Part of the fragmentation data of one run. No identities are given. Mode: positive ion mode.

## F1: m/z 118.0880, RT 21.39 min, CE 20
118.087: 1000

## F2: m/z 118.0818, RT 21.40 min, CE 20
118.086: 1000

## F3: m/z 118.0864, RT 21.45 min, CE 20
118.087: 1000

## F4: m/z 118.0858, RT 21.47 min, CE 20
118.087: 1000

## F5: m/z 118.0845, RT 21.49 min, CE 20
118.086: 1000

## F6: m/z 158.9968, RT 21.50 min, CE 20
98.975: 1000

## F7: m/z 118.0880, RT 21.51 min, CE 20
118.086: 1000

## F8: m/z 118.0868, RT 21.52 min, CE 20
118.086: 1000

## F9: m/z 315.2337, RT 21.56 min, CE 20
315.230: 1000

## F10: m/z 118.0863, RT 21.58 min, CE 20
118.086: 1000

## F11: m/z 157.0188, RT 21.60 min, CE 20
98.975: 1000; 116.986: 527

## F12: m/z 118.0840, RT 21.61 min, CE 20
118.087: 1000

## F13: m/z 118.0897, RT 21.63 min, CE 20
118.087: 1000

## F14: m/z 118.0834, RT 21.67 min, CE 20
118.087: 1000

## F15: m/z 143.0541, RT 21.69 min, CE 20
83.022: 1000

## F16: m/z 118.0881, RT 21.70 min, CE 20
118.086: 1000

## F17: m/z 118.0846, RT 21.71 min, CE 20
118.087: 1000

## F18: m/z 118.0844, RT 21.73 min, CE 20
118.086: 1000

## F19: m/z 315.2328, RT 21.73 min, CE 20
315.231: 1000

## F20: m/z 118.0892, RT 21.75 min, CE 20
118.087: 1000

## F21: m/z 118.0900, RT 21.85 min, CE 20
118.086: 1000

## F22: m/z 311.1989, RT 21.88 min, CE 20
311.200: 1000

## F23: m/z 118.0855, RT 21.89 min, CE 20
118.086: 1000

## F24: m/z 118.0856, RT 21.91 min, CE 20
118.087: 1000

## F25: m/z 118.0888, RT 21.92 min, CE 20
118.087: 1000

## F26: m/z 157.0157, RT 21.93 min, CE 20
98.975: 1000

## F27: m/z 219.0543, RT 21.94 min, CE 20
98.975: 1000

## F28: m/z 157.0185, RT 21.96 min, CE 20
98.975: 1000

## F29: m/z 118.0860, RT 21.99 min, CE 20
118.087: 1000

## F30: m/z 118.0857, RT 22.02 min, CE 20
118.087: 1000

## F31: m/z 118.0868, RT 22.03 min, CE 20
118.086: 1000

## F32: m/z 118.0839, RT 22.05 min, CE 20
118.087: 1000

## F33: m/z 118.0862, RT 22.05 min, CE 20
118.087: 1000

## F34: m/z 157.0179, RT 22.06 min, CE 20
98.975: 1000

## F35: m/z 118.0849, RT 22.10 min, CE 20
118.087: 1000

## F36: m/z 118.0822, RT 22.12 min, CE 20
118.086: 1000

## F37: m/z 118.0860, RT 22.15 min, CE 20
118.087: 1000

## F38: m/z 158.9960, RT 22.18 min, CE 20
98.975: 1000

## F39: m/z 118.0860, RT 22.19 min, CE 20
118.086: 1000

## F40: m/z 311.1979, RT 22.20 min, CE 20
311.199: 1000

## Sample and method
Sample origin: Homo sapiens
Instrument: Bruker Impact II QqTOF
Study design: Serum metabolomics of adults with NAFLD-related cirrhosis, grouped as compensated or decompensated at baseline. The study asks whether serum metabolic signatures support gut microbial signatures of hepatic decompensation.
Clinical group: compensated NAFLD-related cirrhosis
Material: serum
Method: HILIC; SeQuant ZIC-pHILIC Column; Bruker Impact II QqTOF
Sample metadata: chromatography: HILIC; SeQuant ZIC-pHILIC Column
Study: Cirrhosis-related metabolomics study
Accession: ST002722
